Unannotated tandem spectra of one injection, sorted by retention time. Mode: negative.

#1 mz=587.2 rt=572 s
≤ 15 %: m/z 126.9,533.4,281.2,113.0,534.3,253.2,269.2
15–50 %: m/z 256.2
> 50 %: m/z 255.2

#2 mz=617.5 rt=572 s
15–50 %: m/z 126.9,532.4,364.2
> 50 %: m/z 531.4,363.2,602.5,601.5,617.5

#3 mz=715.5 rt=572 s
≤ 15 %: m/z 312.3,474.7
> 50 %: m/z 126.9

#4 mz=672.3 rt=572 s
15–50 %: m/z 116.9,448.2,255.2,117.9,488.3
> 50 %: m/z 284.3,126.9

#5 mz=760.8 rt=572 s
15–50 %: m/z 329.3,161.1,481.3,283.3
> 50 %: m/z 126.9

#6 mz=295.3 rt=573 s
≤ 15 %: m/z 221.2
> 50 %: m/z 295.3

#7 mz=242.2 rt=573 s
> 50 %: m/z 242.2,225.1

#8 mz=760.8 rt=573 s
15–50 %: m/z 329.3,161.1
> 50 %: m/z 126.9

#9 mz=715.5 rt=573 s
≤ 15 %: m/z 312.3,295.3,383.3,699.8
> 50 %: m/z 126.9

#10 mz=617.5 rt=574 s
≤ 15 %: m/z 603.4
15–50 %: m/z 126.9,602.5,617.5,532.4
> 50 %: m/z 531.4,601.5,363.2

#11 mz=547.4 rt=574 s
15–50 %: m/z 319.2,333.2,172.8
> 50 %: m/z 547.4,213.2,227.2

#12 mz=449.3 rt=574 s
15–50 %: m/z 364.2,434.3,121.0
> 50 %: m/z 363.2,433.3

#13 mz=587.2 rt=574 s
≤ 15 %: m/z 126.9,113.0,281.3,534.4,533.3,257.2,569.2,257.1,283.3
15–50 %: m/z 256.2
> 50 %: m/z 255.2

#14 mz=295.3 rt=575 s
> 50 %: m/z 295.3

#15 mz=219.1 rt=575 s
> 50 %: m/z 219.1

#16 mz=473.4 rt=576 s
15–50 %: m/z 126.9,473.3,473.1
> 50 %: m/z 473.4

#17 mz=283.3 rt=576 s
15–50 %: m/z 282.3
> 50 %: m/z 283.3

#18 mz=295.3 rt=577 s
≤ 15 %: m/z 115.3
> 50 %: m/z 295.3

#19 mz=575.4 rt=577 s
≤ 15 %: m/z 334.2,269.2,366.2,242.2,243.2,269.3,347.2,573.4
15–50 %: m/z 239.2,241.2,126.9,227.2
> 50 %: m/z 575.4,333.2

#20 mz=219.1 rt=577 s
15–50 %: m/z 174.8
> 50 %: m/z 219.1

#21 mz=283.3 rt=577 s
≤ 15 %: m/z 209.3
> 50 %: m/z 283.3

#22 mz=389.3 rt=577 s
> 50 %: m/z 295.3,329.3,329.3,329.3

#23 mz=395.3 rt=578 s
> 50 %: m/z 100.0

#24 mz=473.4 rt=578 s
≤ 15 %: m/z 458.4
15–50 %: m/z 473.3,457.4
> 50 %: m/z 473.4

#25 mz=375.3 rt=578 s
> 50 %: m/z 281.2

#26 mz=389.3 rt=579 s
15–50 %: m/z 295.3,329.3
> 50 %: m/z 329.3,330.3

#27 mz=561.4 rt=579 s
≤ 15 %: m/z 255.2,501.4,319.2,425.1
15–50 %: m/z 333.2,241.2,126.9
> 50 %: m/z 561.4,227.2

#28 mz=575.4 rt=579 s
≤ 15 %: m/z 334.2,227.2,239.2,509.3
15–50 %: m/z 241.2,573.4
> 50 %: m/z 575.4,333.2

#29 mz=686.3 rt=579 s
15–50 %: m/z 312.3,496.3,135.9
> 50 %: m/z 126.9,641.6

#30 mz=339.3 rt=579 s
> 50 %: m/z 339.3,295.3

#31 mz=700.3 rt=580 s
≤ 15 %: m/z 516.3,417.3,260.2,369.3
15–50 %: m/z 642.6,313.3,456.3,126.9,496.3,476.3
> 50 %: m/z 641.6,312.3

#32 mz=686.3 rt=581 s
15–50 %: m/z 313.3,648.2,642.6,476.3,557.3
> 50 %: m/z 126.9,641.6,641.6,312.3

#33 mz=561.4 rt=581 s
≤ 15 %: m/z 242.2,255.2,334.2,319.2,425.1,228.2
15–50 %: m/z 241.2,333.2
> 50 %: m/z 561.4,227.2

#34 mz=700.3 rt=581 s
≤ 15 %: m/z 126.9,476.3,369.3,517.3,382.3,477.3,642.5
15–50 %: m/z 642.6,516.3,313.3
> 50 %: m/z 312.3,641.6

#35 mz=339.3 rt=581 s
15–50 %: m/z 295.3
> 50 %: m/z 339.3

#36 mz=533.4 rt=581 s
≤ 15 %: m/z 533.4,475.4,126.9,441.7,243.2,296.3,156.1,457.4
15–50 %: m/z 474.4
> 50 %: m/z 473.4

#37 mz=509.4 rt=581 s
15–50 %: m/z 363.2,433.3
> 50 %: m/z 126.9,509.3

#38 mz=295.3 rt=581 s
≤ 15 %: m/z 295.2,295.2
> 50 %: m/z 295.3

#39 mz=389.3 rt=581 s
> 50 %: m/z 329.3

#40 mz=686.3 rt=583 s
15–50 %: m/z 642.6,476.3,456.3,548.4,314.3
> 50 %: m/z 312.3,126.9,641.6

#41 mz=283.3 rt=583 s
15–50 %: m/z 282.3
> 50 %: m/z 283.3

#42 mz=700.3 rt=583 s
≤ 15 %: m/z 369.3,456.3,517.3,477.3,540.3,540.3
15–50 %: m/z 313.3,642.6,496.3,476.3,126.9,516.3
> 50 %: m/z 312.3,641.6

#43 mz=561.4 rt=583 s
≤ 15 %: m/z 242.2,213.2,501.4,255.2,320.2
15–50 %: m/z 228.2,333.2,319.2
> 50 %: m/z 561.4,227.2,241.2

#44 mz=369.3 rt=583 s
15–50 %: m/z 368.3
> 50 %: m/z 369.3

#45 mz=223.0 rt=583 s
> 50 %: m/z 223.0

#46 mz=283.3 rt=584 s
≤ 15 %: m/z 252.5
> 50 %: m/z 283.3

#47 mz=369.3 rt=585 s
> 50 %: m/z 369.3

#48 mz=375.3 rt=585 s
> 50 %: m/z 281.2

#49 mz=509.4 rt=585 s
> 50 %: m/z 126.9,509.4

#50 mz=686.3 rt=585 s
15–50 %: m/z 126.9,391.0
> 50 %: m/z 312.3,641.6

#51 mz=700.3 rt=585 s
≤ 15 %: m/z 476.3,516.3,126.9,642.6,313.3,456.3,496.3,369.3,477.3,497.3,331.2,289.8
15–50 %: m/z 641.6
> 50 %: m/z 312.3

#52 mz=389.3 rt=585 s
> 50 %: m/z 295.3

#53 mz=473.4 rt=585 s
15–50 %: m/z 473.3,126.9
> 50 %: m/z 473.4

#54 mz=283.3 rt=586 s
≤ 15 %: m/z 282.3
> 50 %: m/z 283.3

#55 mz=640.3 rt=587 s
15–50 %: m/z 161.1,281.2,164.1
> 50 %: m/z 126.9

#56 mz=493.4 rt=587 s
15–50 %: m/z 435.3,179.1,449.3
> 50 %: m/z 433.3,363.2

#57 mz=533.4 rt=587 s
≤ 15 %: m/z 475.4,126.9,533.3,219.1
15–50 %: m/z 474.4
> 50 %: m/z 473.4

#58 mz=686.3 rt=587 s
15–50 %: m/z 496.3,212.9,642.6,313.3,476.3
> 50 %: m/z 641.6,312.3,126.9

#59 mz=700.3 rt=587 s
≤ 15 %: m/z 476.3,496.3,516.3,642.6,305.0,126.9,456.3,369.3,497.3,517.3,477.3
15–50 %: m/z 641.6,313.3
> 50 %: m/z 312.3

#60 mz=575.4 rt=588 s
≤ 15 %: m/z 242.2,269.2,126.9,575.4,333.2
15–50 %: m/z 333.2
> 50 %: m/z 241.2,575.4

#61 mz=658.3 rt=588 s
> 50 %: m/z 126.9

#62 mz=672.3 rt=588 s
15–50 %: m/z 126.9,488.3,339.3,448.2,368.3,468.3,285.3,612.3,534.7
> 50 %: m/z 284.3

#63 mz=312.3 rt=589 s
> 50 %: m/z 126.9

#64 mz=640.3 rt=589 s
15–50 %: m/z 161.1,313.3
> 50 %: m/z 126.9

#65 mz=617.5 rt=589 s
15–50 %: m/z 601.5,617.5,126.9,602.5,284.3,364.2,283.3,305.1,365.2
> 50 %: m/z 532.4,531.4,363.2

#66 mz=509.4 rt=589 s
> 50 %: m/z 363.2,346.2,377.0

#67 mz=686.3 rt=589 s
≤ 15 %: m/z 391.0,643.6,517.3
15–50 %: m/z 126.9,313.3,642.6,496.3
> 50 %: m/z 312.3,641.6

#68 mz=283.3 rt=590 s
≤ 15 %: m/z 265.3,283.2,283.3
> 50 %: m/z 283.3

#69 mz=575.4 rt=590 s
≤ 15 %: m/z 242.2,126.9,243.2,269.3,509.3
15–50 %: m/z 333.2
> 50 %: m/z 241.2,575.4

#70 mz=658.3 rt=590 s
15–50 %: m/z 312.3,285.3
> 50 %: m/z 126.9,284.3

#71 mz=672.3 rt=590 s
15–50 %: m/z 285.3,285.3,408.2,283.3
> 50 %: m/z 284.3,448.2,488.3,468.3,126.9,611.3

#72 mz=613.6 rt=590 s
≤ 15 %: m/z 284.3
> 50 %: m/z 283.3

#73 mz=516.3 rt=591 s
> 50 %: m/z 126.9

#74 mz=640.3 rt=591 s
≤ 15 %: m/z 161.1,279.2,118.6,284.3
15–50 %: m/z 126.9
> 50 %: m/z 283.3

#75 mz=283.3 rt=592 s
≤ 15 %: m/z 283.3
> 50 %: m/z 283.3

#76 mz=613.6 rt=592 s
≤ 15 %: m/z 285.3
15–50 %: m/z 284.3
> 50 %: m/z 283.3

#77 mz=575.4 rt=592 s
≤ 15 %: m/z 333.2,242.2,334.2,255.2,227.2,333.2,126.9
> 50 %: m/z 241.2,575.4

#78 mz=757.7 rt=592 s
≤ 15 %: m/z 284.3,473.4,116.9,126.9
> 50 %: m/z 283.3

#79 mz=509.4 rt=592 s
> 50 %: m/z 509.3,270.5

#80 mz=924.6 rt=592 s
≤ 15 %: m/z 284.3,126.9
> 50 %: m/z 283.3

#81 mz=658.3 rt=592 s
15–50 %: m/z 283.3,313.3
> 50 %: m/z 126.9,284.3,312.3

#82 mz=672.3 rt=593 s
15–50 %: m/z 428.2,611.3,468.2,305.0,138.9,283.3,449.2,672.5,282.3,285.3
> 50 %: m/z 284.3,126.9

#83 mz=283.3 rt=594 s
≤ 15 %: m/z 283.3
> 50 %: m/z 283.3

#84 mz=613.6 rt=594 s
≤ 15 %: m/z 285.3
15–50 %: m/z 284.3
> 50 %: m/z 283.3

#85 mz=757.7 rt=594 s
≤ 15 %: m/z 284.3,473.4,126.9,474.4
> 50 %: m/z 283.3

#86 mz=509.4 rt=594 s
> 50 %: m/z 438.6,361.3,205.0

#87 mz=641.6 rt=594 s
≤ 15 %: m/z 126.9,641.4
15–50 %: m/z 284.3
> 50 %: m/z 283.3

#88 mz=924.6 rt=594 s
≤ 15 %: m/z 126.9,285.3
15–50 %: m/z 284.3
> 50 %: m/z 283.3

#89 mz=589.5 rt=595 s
≤ 15 %: m/z 533.4,113.0,589.5,587.3,126.9,116.9,534.4,589.5,305.2,124.9,589.3,528.7
15–50 %: m/z 284.3
> 50 %: m/z 283.3

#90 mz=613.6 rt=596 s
≤ 15 %: m/z 285.3
15–50 %: m/z 284.3
> 50 %: m/z 283.3

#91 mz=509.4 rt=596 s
> 50 %: m/z 364.2,433.3

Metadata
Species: Asparagopsis taxiformis
Mass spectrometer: Bruker timsTOF
Preparation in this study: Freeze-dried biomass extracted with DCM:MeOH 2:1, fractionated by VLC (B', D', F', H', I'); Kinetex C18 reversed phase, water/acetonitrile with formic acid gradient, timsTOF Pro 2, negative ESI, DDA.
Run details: sampling year: 2021; material: gametophyte thalli; time: Fall; fractiontype: F'; month: 10
Study: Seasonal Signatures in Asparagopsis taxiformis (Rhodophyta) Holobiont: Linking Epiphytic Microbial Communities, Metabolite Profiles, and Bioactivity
